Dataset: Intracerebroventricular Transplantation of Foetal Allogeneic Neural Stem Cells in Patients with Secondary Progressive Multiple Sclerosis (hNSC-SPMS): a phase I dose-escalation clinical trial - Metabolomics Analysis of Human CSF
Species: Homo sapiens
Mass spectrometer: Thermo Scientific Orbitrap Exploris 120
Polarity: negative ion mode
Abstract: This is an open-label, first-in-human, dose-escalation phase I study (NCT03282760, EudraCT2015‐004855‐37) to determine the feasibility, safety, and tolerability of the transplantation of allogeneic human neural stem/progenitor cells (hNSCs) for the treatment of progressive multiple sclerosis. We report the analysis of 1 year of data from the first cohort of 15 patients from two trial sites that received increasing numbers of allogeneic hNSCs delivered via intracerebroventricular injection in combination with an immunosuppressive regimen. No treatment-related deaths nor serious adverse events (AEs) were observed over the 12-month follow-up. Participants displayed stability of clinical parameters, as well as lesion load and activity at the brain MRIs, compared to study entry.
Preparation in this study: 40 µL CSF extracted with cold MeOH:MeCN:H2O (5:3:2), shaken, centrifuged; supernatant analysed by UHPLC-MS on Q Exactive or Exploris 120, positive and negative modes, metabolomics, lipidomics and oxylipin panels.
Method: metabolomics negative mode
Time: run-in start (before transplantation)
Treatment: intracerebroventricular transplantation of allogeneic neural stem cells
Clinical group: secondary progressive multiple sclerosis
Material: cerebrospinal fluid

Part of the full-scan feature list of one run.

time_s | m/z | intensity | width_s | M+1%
226 | 519.1036 | 1.6e5 | 3 | 47
226 | 94.9251 | 1.6e5 | 4 | -
226 | 136.8632 | 1.5e5 | 1 | -
226 | 314.9279 | 1.4e5 | 1 | -
226 | 75.0088 | 1.4e5 | 4 | -
226 | 683.1727 | 1.3e5 | 4 | 43
226 | 185.0432 | 1.3e5 | 2 | -
226 | 536.3808 | 1.2e5 | 3 | -
226 | 671.1183 | 1.1e5 | 2 | -
226 | 341.1089 | 1.0e5 | 2 | -
226 | 804.6123 | 1.0e5 | 2 | -
226 | 131.0350 | 1.0e5 | 7 | -
226 | 653.1437 | 8.5e4 | 5 | -
226 | 820.6070 | 8.4e4 | 2 | -
226 | 185.0819 | 8.1e4 | 3 | -
226 | 461.3483 | 7.1e4 | 2 | -
226 | 744.1947 | 6.8e4 | 2 | -
226 | 160.9355 | 3.2e5 | 2 | -
226 | 403.3065 | 3.1e5 | 5 | -
226 | 92.9280 | 2.6e5 | 2 | -
226 | 161.9136 | 1.5e5 | 2 | -
226 | 201.9062 | 1.2e5 | 2 | -
226 | 118.9695 | 1.1e5 | 2 | -
226 | 818.5916 | 1.1e5 | 3 | -
226 | 149.9447 | 1.0e5 | 9 | -
226 | 843.6593 | 9.2e4 | 2 | 65
226 | 137.8918 | 8.7e4 | 3 | -
226 | 524.1342 | 8.6e4 | 13 | -
226 | 870.6226 | 7.1e4 | 1 | -
226 | 522.1374 | 4.1e5 | 18 | -
226 | 655.1591 | 4.0e5 | 3 | 52
226 | 221.8005 | 2.5e5 | 2 | -
226 | 169.8336 | 2.3e5 | 1 | -
226 | 871.6914 | 1.7e5 | 3 | 62
226 | 832.6076 | 9.6e4 | 3 | -
226 | 705.0973 | 8.2e4 | 2 | -
226 | 223.7984 | 2.6e5 | 2 | 23
226 | 212.8347 | 2.1e5 | 2 | -
226 | 173.0819 | 2.1e5 | 2 | -
226 | 214.8328 | 1.7e5 | 2 | -
226 | 145.0506 | 1.5e5 | 4 | -
226 | 869.6753 | 1.5e5 | 2 | -
226 | 100.9336 | 1.4e5 | 4 | -
226 | 707.0946 | 7.4e4 | 2 | -
227 | 187.0976 | 2.5e5 | 3 | -
227 | 208.9346 | 1.8e5 | 2 | -
227 | 170.8333 | 1.3e5 | 2 | -
227 | 210.9315 | 9.5e4 | 2 | -
227 | 245.8450 | 7.9e4 | 2 | -
227 | 164.9287 | 7.7e4 | 2 | -
227 | 136.8633 | 1.7e5 | 1 | -
227 | 521.1373 | 1.2e6 | 24 | -
227 | 201.0255 | 9.5e5 | 2 | 14
227 | 234.9758 | 6.4e5 | 2 | 6
227 | 217.0031 | 6.1e5 | 1 | -
227 | 235.9737 | 4.2e5 | 2 | -
227 | 146.9660 | 3.2e5 | 1 | -
227 | 223.0206 | 2.3e5 | 1 | -
227 | 187.0099 | 2.3e5 | 1 | -
227 | 119.9470 | 1.8e5 | 3 | -
227 | 174.0020 | 1.4e5 | 1 | -
227 | 305.0232 | 1.2e5 | 1 | -
227 | 291.0074 | 9.4e4 | 1 | -
227 | 202.9874 | 9.2e4 | 2 | -
227 | 146.9831 | 8.7e4 | 1 | -
227 | 209.0043 | 8.0e4 | 1 | -
227 | 171.0275 | 7.9e4 | 1 | -
227 | 403.2702 | 7.8e4 | 8 | -
227 | 391.2970 | 7.4e4 | 7 | -
228 | 156.9909 | 3.7e5 | 2 | -
228 | 315.1813 | 7.2e4 | 1 | -
228 | 196.9015 | 7.1e5 | 1 | -
228 | 171.1027 | 3.5e5 | 3 | 9
228 | 157.0871 | 2.1e5 | 6 | -
228 | 272.8833 | 2.1e5 | 2 | -
228 | 143.0714 | 1.3e5 | 6 | -
228 | 183.1027 | 7.3e4 | 2 | -
228 | 277.8744 | 5.6e5 | 1 | -
228 | 242.1761 | 1.4e5 | 1 | -
228 | 185.1183 | 1.4e5 | 3 | -
228 | 174.9536 | 9.8e4 | 2 | -
228 | 199.1340 | 7.9e4 | 2 | -
228 | 98.9720 | 9.5e5 | 2 | -
228 | 118.9242 | 4.6e5 | 1 | -
228 | 278.8703 | 4.1e5 | 1 | 18
228 | 180.9405 | 3.1e5 | 1 | -
228 | 176.9493 | 2.9e5 | 2 | -
228 | 122.9695 | 2.4e5 | 1 | -
228 | 96.9763 | 1.7e5 | 2 | -
228 | 156.9973 | 1.6e5 | 2 | -
228 | 311.1687 | 1.4e5 | 1 | -
228 | 202.9289 | 1.3e5 | 1 | -
228 | 416.8145 | 1.2e5 | 1 | -
228 | 436.8205 | 1.2e5 | 1 | -
228 | 297.2436 | 1.2e5 | 7 | -
228 | 240.9082 | 1.1e5 | 2 | -
228 | 213.1496 | 1.0e5 | 2 | -
228 | 238.8916 | 9.0e4 | 2 | -
228 | 161.9136 | 9.0e4 | 1 | -
228 | 100.9676 | 8.1e4 | 1 | -
229 | 96.9601 | 1.2e6 | 2 | -
229 | 136.8917 | 1.1e6 | 5 | -
229 | 178.9449 | 4.9e5 | 2 | -
229 | 135.8948 | 3.8e5 | 4 | -
229 | 354.8519 | 2.6e5 | 2 | 23
229 | 316.8899 | 1.4e5 | 2 | -
229 | 122.0724 | 1.4e5 | 3 | -
229 | 137.8919 | 1.3e5 | 3 | -
229 | 158.9931 | 1.2e5 | 2 | -
229 | 244.9395 | 1.1e5 | 2 | -
229 | 143.1077 | 1.1e5 | 6 | -
229 | 216.9094 | 1.0e5 | 1 | -
229 | 196.8853 | 9.1e4 | 1 | -
229 | 318.8847 | 8.0e4 | 1 | -
229 | 260.8733 | 7.7e4 | 1 | -
229 | 158.9254 | 7.7e4 | 2 | -
229 | 173.0091 | 7.1e4 | 6 | -
229 | 320.8806 | 6.6e4 | 2 | -
229 | 236.9160 | 3.2e5 | 2 | -
229 | 238.9120 | 3.2e5 | 2 | -
229 | 352.8562 | 2.3e5 | 2 | 20
229 | 132.9002 | 1.7e5 | 3 | -
229 | 290.9033 | 1.7e5 | 2 | -
229 | 340.7960 | 1.5e5 | 3 | -
229 | 292.8997 | 1.2e5 | 1 | -
229 | 200.9451 | 1.0e5 | 7 | -
229 | 337.7965 | 1.0e5 | 4 | -
229 | 338.7952 | 9.0e4 | 4 | -
229 | 258.9179 | 8.7e4 | 2 | -
229 | 325.1844 | 8.6e4 | 2 | -
229 | 256.9222 | 7.8e4 | 2 | -
229 | 237.9159 | 7.3e4 | 2 | -
229 | 317.9223 | 7.2e4 | 2 | -
229 | 334.7975 | 6.7e4 | 4 | -
229 | 257.1758 | 5.3e5 | 1 | 13
229 | 157.1234 | 4.0e5 | 2 | 10
229 | 88.9880 | 3.5e5 | 2 | -
229 | 236.8784 | 6.9e4 | 5 | -
229 | 339.7962 | 6.5e4 | 2 | -
229 | 155.0018 | 6.4e5 | 17 | -
229 | 147.9465 | 2.3e5 | 9 | -
229 | 242.8727 | 1.0e5 | 5 | -
229 | 255.1966 | 7.3e4 | 1 | -
230 | 171.1391 | 4.0e5 | 2 | 11
230 | 240.8708 | 2.7e5 | 6 | -
230 | 162.8935 | 1.9e5 | 6 | -
230 | 237.8712 | 1.8e5 | 5 | 28
230 | 234.8722 | 1.4e5 | 10 | -
230 | 238.8701 | 1.8e5 | 6 | -
230 | 271.2279 | 1.3e5 | 2 | -
230 | 236.8705 | 9.2e4 | 9 | -
230 | 185.1547 | 1.1e5 | 2 | -
230 | 103.9567 | 8.8e4 | 8 | -
231 | 114.9361 | 6.6e5 | 4 | -
231 | 130.9312 | 4.5e5 | 5 | -
231 | 172.9579 | 2.4e5 | 9 | -
231 | 132.9294 | 2.0e5 | 6 | -
231 | 269.2122 | 1.7e5 | 6 | -
231 | 116.9344 | 2.6e5 | 9 | -
231 | 205.8671 | 7.1e4 | 5 | -
231 | 203.8689 | 8.2e4 | 5 | -
231 | 114.9362 | 6.1e5 | 4 | -
231 | 88.9880 | 2.7e5 | 7 | -
232 | 99.0064 | 2.3e5 | 15 | -
232 | 118.9269 | 2.3e5 | 6 | -
232 | 199.1704 | 2.0e5 | 2 | 18
232 | 176.8953 | 8.3e4 | 4 | -
232 | 65.0145 | 6.0e5 | 8 | 5
232 | 328.9844 | 7.6e4 | 5 | -
232 | 133.0143 | 6.7e4 | 17 | -
232 | 195.9058 | 7.0e5 | 13 | 13
232 | 273.8831 | 1.3e5 | 8 | -
232 | 213.1860 | 1.1e5 | 4 | -
232 | 223.0823 | 9.8e4 | 32 | -
232 | 379.2521 | 7.2e4 | 3 | -
233 | 272.8832 | 6.0e5 | 10 | -
233 | 383.1895 | 3.7e5 | 2 | 19
233 | 329.2698 | 9.6e4 | 3 | 26
233 | 641.0908 | 7.0e4 | 43 | -
233 | 103.0401 | 3.0e5 | 4 | -
233 | 225.1860 | 1.1e5 | 2 | -
233 | 166.0405 | 2.5e5 | 32 | -
233 | 176.8953 | 7.8e4 | 7 | -
234 | 339.0028 | 9.8e4 | 13 | -
234 | 222.9367 | 6.9e4 | 14 | -
234 | 192.9114 | 2.5e5 | 14 | -
234 | 149.0096 | 2.2e5 | 5 | -
234 | 595.4946 | 1.1e5 | 4 | -
235 | 196.9044 | 7.1e4 | 4 | -
236 | 78.9591 | 8.4e4 | 13 | -
236 | 227.2017 | 2.7e5 | 13 | -
238 | 96.9697 | 3.6e5 | 19 | -
239 | 161.1004 | 1.3e5 | 15 | -
239 | 103.0401 | 2.7e5 | 3 | -
239 | 174.8872 | 7.2e4 | 18 | -
239 | 217.8539 | 1.1e5 | 9 | -
240 | 149.0096 | 2.1e5 | 9 | -
240 | 196.8949 | 6.7e4 | 10 | -
241 | 191.0198 | 3.8e5 | 17 | -
241 | 256.8463 | 1.9e5 | 17 | -
241 | 118.9269 | 1.7e5 | 4 | -
241 | 294.8312 | 1.6e5 | 8 | 33
241 | 135.8948 | 1.4e5 | 8 | -
241 | 216.8538 | 4.7e5 | 11 | -
243 | 78.9591 | 8.0e4 | 9 | -
248 | 149.0096 | 1.7e5 | 13 | -
248 | 65.0145 | 1.7e5 | 15 | -
248 | 93.0207 | 1.3e5 | 7 | -
250 | 204.9706 | 2.6e5 | 15 | -
250 | 310.9350 | 9.5e4 | 6 | -
250 | 96.9601 | 2.4e5 | 1 | -
250 | 246.9812 | 2.3e5 | 12 | 6
250 | 116.9725 | 2.1e5 | 3 | -
250 | 286.9737 | 1.4e5 | 9 | -
250 | 352.9454 | 1.2e5 | 6 | -
250 | 270.9425 | 1.1e5 | 9 | -
250 | 392.9380 | 8.0e4 | 5 | -
250 | 162.9601 | 7.8e4 | 8 | -
250 | 182.9887 | 7.0e4 | 10 | -
250 | 181.0095 | 2.0e5 | 10 | -
251 | 376.9067 | 6.6e4 | 5 | -
251 | 328.9844 | 7.1e4 | 11 | -
251 | 176.9837 | 8.1e4 | 31 | -
252 | 116.9725 | 2.1e5 | 2 | -
256 | 93.0207 | 1.2e5 | 3 | -
258 | 74.0248 | 1.4e5 | 27 | -
258 | 106.0411 | 1.3e5 | 17 | -
258 | 109.0408 | 1.1e5 | 7 | -
259 | 114.9346 | 1.5e5 | 1 | -
261 | 93.0207 | 1.3e5 | 5 | -
264 | 93.0207 | 1.2e5 | 4 | -
264 | 74.0248 | 1.8e5 | 5 | -
265 | 149.0096 | 1.5e5 | 23 | -
265 | 109.0408 | 9.8e4 | 28 | -
266 | 201.0255 | 1.0e5 | 11 | -
266 | 68.0142 | 1.8e5 | 14 | -
267 | 93.0207 | 1.2e5 | 2 | -
267 | 115.0513 | 8.5e4 | 23 | -
271 | 93.0207 | 1.3e5 | 5 | -
272 | 114.9341 | 1.6e5 | 1 | -
272 | 167.0377 | 8.6e4 | 8 | -
273 | 74.0248 | 1.9e5 | 7 | -
273 | 93.0207 | 1.2e5 | 2 | -
274 | 116.9725 | 1.4e5 | 11 | -
275 | 68.0142 | 1.6e5 | 11 | -
281 | 114.9341 | 1.7e5 | 9 | -
283 | 68.0142 | 1.6e5 | 16 | -
283 | 93.0207 | 1.1e5 | 6 | -
284 | 114.9341 | 1.5e5 | 9 | -
284 | 389.3087 | 6.8e4 | 8 | -
288 | 93.0207 | 1.1e5 | 2 | -
290 | 93.0207 | 1.1e5 | 1 | -
291 | 93.0207 | 1.1e5 | 2 | -
292 | 114.9341 | 1.5e5 | 5 | -
292 | 96.9697 | 1.4e5 | 9 | -
293 | 93.0207 | 1.3e5 | 2 | -
296 | 93.0207 | 1.3e5 | 3 | -
298 | 114.9341 | 1.4e5 | 3 | -
299 | 109.0408 | 7.1e4 | 9 | -
